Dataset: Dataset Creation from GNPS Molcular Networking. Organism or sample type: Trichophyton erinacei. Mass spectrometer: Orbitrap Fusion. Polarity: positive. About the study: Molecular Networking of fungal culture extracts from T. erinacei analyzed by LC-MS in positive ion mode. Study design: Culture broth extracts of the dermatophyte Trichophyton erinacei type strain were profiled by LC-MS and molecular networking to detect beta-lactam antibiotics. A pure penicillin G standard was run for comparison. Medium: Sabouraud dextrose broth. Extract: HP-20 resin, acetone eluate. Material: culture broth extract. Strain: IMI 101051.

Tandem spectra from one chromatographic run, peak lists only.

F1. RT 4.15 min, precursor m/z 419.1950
strong (>30%): 350.117 402.156 401.186 391.203 177.067
medium (5-30%): 322.171 350.989 400.067 331.147 191.120 324.117 374.094 392.190 248.071 234.101 257.220 293.194 403.174 206.082 149.005 212.205 177.976

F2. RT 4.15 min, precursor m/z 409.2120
strong (>30%): 295.153 392.154 391.180
medium (5-30%): 296.184 393.077 238.133 172.132 366.136 223.047 364.238 379.069 181.158
weak (<5%): 241.023 255.045 153.174 345.129 348.062 195.105

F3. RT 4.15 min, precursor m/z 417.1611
strong (>30%): 399.146 400.225 381.142 401.090
medium (5-30%): 390.045 389.141 372.034 372.947 351.133 348.014 375.023 347.206 356.136 344.158 382.153 352.075 303.090 407.138 358.222 345.972 308.221 388.148

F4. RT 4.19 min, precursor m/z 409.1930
strong (>30%): 391.204 343.167
medium (5-30%): 265.202 373.182 392.139
weak (<5%): 390.319 343.994

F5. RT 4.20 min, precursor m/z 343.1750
strong (>30%): 297.192 198.125 196.135
medium (5-30%): 298.136 244.138 171.115 150.139 199.073
weak (<5%): 143.071

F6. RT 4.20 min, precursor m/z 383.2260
strong (>30%): 286.121
medium (5-30%): 287.075 173.117 171.058 268.131 296.078 116.053 211.114

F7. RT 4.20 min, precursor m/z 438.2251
strong (>30%): 410.217 420.230 411.231
medium (5-30%): 421.233 325.104 393.168 268.069 353.154 409.171
weak (<5%): 341.168 326.181 419.356

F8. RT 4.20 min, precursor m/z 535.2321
strong (>30%): 420.131 517.311 516.172 518.245
medium (5-30%): 421.114 508.228 507.278 461.241 500.180 421.994 419.235 469.148 347.142 506.197 491.277 439.109 490.312 499.191 405.082 404.075 375.133 390.067

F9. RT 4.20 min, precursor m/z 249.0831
strong (>30%): 136.084 86.035
medium (5-30%): 204.065 186.077 203.145
weak (<5%): 220.182 230.109 137.034 221.139 205.061

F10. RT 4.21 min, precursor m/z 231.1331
strong (>30%): 136.117 203.117
medium (5-30%): 125.087 186.107
weak (<5%): 214.097 137.151 204.075 68.069

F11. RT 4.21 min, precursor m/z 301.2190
strong (>30%): 211.149 265.104
medium (5-30%): 241.151 283.136 247.111 212.141
weak (<5%): 235.158 237.132 266.074 209.169 242.131 284.107

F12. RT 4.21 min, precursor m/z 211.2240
strong (>30%): 182.106 183.063
weak (<5%): 184.051

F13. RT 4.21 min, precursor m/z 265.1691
strong (>30%): 247.062
medium (5-30%): 248.027 237.100

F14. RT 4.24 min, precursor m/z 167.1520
strong (>30%): 139.079
medium (5-30%): 72.028 70.032 100.121 68.054
weak (<5%): 140.047

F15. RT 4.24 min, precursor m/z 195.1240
strong (>30%): 72.042 167.080 177.099
medium (5-30%): 122.153 149.117 153.137 152.070 68.019 168.026 135.112 166.074 178.024 176.068 150.137
weak (<5%): 190.223 125.029 138.119 139.022

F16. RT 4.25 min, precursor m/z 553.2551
strong (>30%): 343.172 466.171 286.106
medium (5-30%): 535.270 189.044 467.296 287.141 344.073 365.159 536.237 456.208 478.198
weak (<5%): 189.994

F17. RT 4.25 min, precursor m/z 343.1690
strong (>30%): 189.054 155.082
medium (5-30%): 268.089 127.158
weak (<5%): 189.988

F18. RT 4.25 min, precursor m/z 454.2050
strong (>30%): 435.187 357.188 425.247
medium (5-30%): 436.203 187.139 244.151 351.123 408.180 382.203 358.262 426.310 367.178 383.148 311.171 268.160 325.209 155.089
weak (<5%): 254.131 210.982 354.172

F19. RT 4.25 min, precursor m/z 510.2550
strong (>30%): 492.264
medium (5-30%): 493.241 482.223 453.270 465.214 483.325 439.272
weak (<5%): 382.186 368.167 491.364

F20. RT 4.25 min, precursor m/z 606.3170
strong (>30%): 589.246 588.219 587.239 435.274 492.241
medium (5-30%): 570.198 436.267 522.136 540.314 558.226 353.213 452.185 493.322 569.247 571.232 453.216 590.257 579.115 577.345 561.201 560.104 541.058

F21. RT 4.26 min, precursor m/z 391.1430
strong (>30%): 343.150 373.183
medium (5-30%): 374.186 355.192 344.095 325.160 345.178 372.277
weak (<5%): 196.069 346.167

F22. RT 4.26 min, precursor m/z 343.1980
strong (>30%): 297.128 198.090
medium (5-30%): 196.122 298.132 244.102 171.106 150.057
weak (<5%): 199.077 143.073 245.007

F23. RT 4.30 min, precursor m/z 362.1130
strong (>30%): 236.062 320.103 344.135 302.101
medium (5-30%): 334.119 268.067 262.110 292.117 316.172 274.083 256.067 345.153 343.214 291.116 236.970 260.092 320.988 276.095 303.061 263.067 326.164
weak (<5%): 248.063

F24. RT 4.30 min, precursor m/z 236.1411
strong (>30%): 176.105 120.072
medium (5-30%): 148.034 177.016
weak (<5%): 218.091

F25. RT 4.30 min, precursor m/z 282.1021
strong (>30%): 182.120
medium (5-30%): 254.071 165.987 208.076 240.036 222.069 156.120 183.079 208.996 194.031 246.006 236.785 255.038 264.207 226.238 235.063
weak (<5%): 263.242 167.093 223.082 265.102

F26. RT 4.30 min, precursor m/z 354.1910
strong (>30%): 336.147 306.122 337.103 318.150 307.157 310.081 326.131
medium (5-30%): 210.120 308.203 309.142 335.224 236.173 327.202 319.121 252.993 292.360 311.100 325.180 241.118 264.134 288.195 284.028

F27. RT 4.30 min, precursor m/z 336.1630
strong (>30%): 318.100 300.114
medium (5-30%): 318.985 309.141 204.125 300.981 192.083 210.111 288.068
weak (<5%): 198.102 306.123 320.080 291.214 308.092

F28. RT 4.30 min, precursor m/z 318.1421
strong (>30%): 300.135 193.037 178.073 192.034 260.133
medium (5-30%): 234.137 301.057 290.073 175.094 258.039 165.076 164.163 147.163 149.011 222.075 272.020 289.047 247.953 205.174 175.910 129.113 228.189

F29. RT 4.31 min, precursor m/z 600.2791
strong (>30%): 564.273 582.225 534.228 286.117 583.183 581.205
medium (5-30%): 565.152 343.093 535.200 456.219 563.119 584.355 533.145 546.360 530.268 572.225 344.161 557.052 455.104 540.202 556.322 287.021

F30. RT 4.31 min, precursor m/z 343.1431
strong (>30%): 189.122 155.044
medium (5-30%): 268.129 127.019

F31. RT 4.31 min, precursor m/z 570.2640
strong (>30%): 506.299 416.170
medium (5-30%): 507.251 456.181 399.157 392.224 552.220 417.195 553.238 352.199 473.178
weak (<5%): 245.117 400.113 488.243 457.234 335.109 393.187

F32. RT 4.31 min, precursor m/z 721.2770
strong (>30%): 704.282 703.258 286.167 552.174 702.272 686.156
medium (5-30%): 658.360 685.248 533.232 684.235 655.264 456.069 488.251 693.346 534.225 550.139 673.266 479.150 607.173 667.133 343.204 660.297

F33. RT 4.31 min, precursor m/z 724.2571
strong (>30%): 706.229 705.250 553.188 696.261 552.235
medium (5-30%): 495.172 369.109 535.217 535.986 680.428 659.151 507.155 667.088 678.231 426.214 649.309 687.242 694.158 512.153 648.109 638.975 488.181

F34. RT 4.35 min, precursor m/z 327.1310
strong (>30%): 237.081 309.107
medium (5-30%): 219.094 267.106 236.088 263.071 238.118 249.115 207.108 221.109 310.065 209.069 307.106 196.995 261.092 268.118 220.003 297.080
weak (<5%): 250.087 279.161 182.117 235.068

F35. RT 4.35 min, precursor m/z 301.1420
strong (>30%): 211.088 265.085
medium (5-30%): 241.145 283.078 247.109 212.114 266.058 242.040
weak (<5%): 283.981 237.172 235.135 209.057 255.063

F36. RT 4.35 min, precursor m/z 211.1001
strong (>30%): 182.129 183.118
medium (5-30%): 205.142 206.185 207.106 181.207

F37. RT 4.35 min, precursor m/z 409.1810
strong (>30%): 391.190 343.172
medium (5-30%): 265.147 373.113
weak (<5%): 390.404 344.201 392.239

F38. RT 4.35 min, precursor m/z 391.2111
strong (>30%): 343.166
medium (5-30%): 373.154 344.104
weak (<5%): 374.126 355.156

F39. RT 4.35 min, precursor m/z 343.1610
strong (>30%): 297.194 198.077
medium (5-30%): 196.069 298.111 171.125 244.096 150.110 199.079

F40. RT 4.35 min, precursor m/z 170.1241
strong (>30%): 140.056 152.017
medium (5-30%): 112.099 99.076 107.117
weak (<5%): 106.092 141.073 100.060

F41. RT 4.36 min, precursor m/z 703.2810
strong (>30%): 498.226 686.286 549.091 685.290 470.267 515.264 487.288
medium (5-30%): 499.165 311.222 668.265 456.204 294.180 550.095 471.284 687.199 351.266 269.140 441.034 455.237 488.415 669.164 647.357

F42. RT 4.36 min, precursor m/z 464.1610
strong (>30%): 446.147 445.173 447.177 398.146 428.165
medium (5-30%): 393.128 436.243 435.143 419.159 320.284 350.139 349.118 421.159 417.155 433.211 437.227 375.127 390.199 434.100 429.132 420.213 278.120

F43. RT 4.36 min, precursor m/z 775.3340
strong (>30%): 747.356 711.291 748.352 712.291
medium (5-30%): 683.391 684.310

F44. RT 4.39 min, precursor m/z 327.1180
strong (>30%): 237.115 309.109
medium (5-30%): 267.096 219.164 238.058 236.147 310.112 263.085 249.156 209.175 207.166 261.120 220.148 197.148 221.148 195.147 268.081 307.134 279.116 211.052
weak (<5%): 248.140 222.127

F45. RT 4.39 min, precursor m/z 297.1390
strong (>30%): 198.077 150.082 174.997
medium (5-30%): 147.107 199.168 174.164 226.098 130.013 176.045
weak (<5%): 171.000 279.000 120.158 221.184 143.018 201.137 269.135

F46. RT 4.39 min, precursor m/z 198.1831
strong (>30%): 171.052
medium (5-30%): 130.106 172.088 142.996
weak (<5%): 193.077 167.043

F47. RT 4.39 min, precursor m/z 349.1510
strong (>30%): 229.171 331.146 332.108
medium (5-30%): 276.110 271.135 202.112 247.123 259.104 313.109
weak (<5%): 333.110 258.066 219.128 144.093 296.101

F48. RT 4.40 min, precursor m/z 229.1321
strong (>30%): 183.083 156.055 168.040
medium (5-30%): 185.103 184.048 157.040 169.018
weak (<5%): 201.074 144.061

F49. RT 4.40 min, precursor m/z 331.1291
strong (>30%): 271.181 313.093
medium (5-30%): 301.151 230.036 314.071 202.120 285.163 272.105 254.082 253.035 258.109 228.120 295.162 241.101 283.104 296.108 229.102 286.106 302.106
weak (<5%): 267.105 212.035 270.134

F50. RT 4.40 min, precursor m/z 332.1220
strong (>30%): 202.097 271.087 313.161 230.078
medium (5-30%): 314.104 272.074 131.056 301.139 285.115 203.055 283.111 258.127 253.116 296.026 231.034 286.080 229.158 295.143 184.055 254.017 228.079 168.043

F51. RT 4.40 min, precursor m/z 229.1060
strong (>30%): 183.123 156.113 168.086
medium (5-30%): 185.175 184.097 157.090 169.013
weak (<5%): 144.112 201.165

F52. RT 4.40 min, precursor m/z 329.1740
strong (>30%): 311.201
medium (5-30%): 312.171 285.156 239.066 185.126 301.233
weak (<5%): 269.093 221.146 286.199 302.004 284.111 283.146 281.127 263.921 237.063 199.043 257.309 220.128

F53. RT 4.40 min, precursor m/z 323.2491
strong (>30%): 277.220 164.145 210.109
medium (5-30%): 278.216 165.078 96.062 211.020

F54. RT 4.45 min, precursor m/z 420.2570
strong (>30%): 392.267 238.126 335.158 183.153
medium (5-30%): 393.282 336.073 210.090 220.100 307.243 239.179 153.078 236.067 184.124
weak (<5%): 208.138 402.324 323.188

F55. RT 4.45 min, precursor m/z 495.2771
strong (>30%): 426.192 238.095 210.068 478.205 420.221 211.156
medium (5-30%): 325.198 421.245 427.257 286.191 477.266 307.082 479.198 183.072 343.177 193.099 377.425 238.951 353.242 375.285 212.129 403.360

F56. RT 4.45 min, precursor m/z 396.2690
strong (>30%): 368.233 297.142
medium (5-30%): 369.197 226.094 378.172 297.934 169.068
weak (<5%): 325.177 299.118

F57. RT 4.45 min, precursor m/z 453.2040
strong (>30%): 435.214 425.239
medium (5-30%): 354.180 426.193 436.181 408.209 351.164 409.125
weak (<5%): 283.044 382.211 311.235 325.188 297.144

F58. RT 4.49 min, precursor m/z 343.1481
strong (>30%): 189.134 155.017
medium (5-30%): 268.149 127.130 325.095
weak (<5%): 326.167

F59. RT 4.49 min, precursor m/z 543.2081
strong (>30%): 424.170 525.213
medium (5-30%): 286.138 425.180 526.162 507.175 500.201 516.197
weak (<5%): 188.978 515.320 349.134 477.378 524.162 291.134 527.154

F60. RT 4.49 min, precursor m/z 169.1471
strong (>30%): 141.010 114.899 125.059 155.826 142.101 142.925 117.029
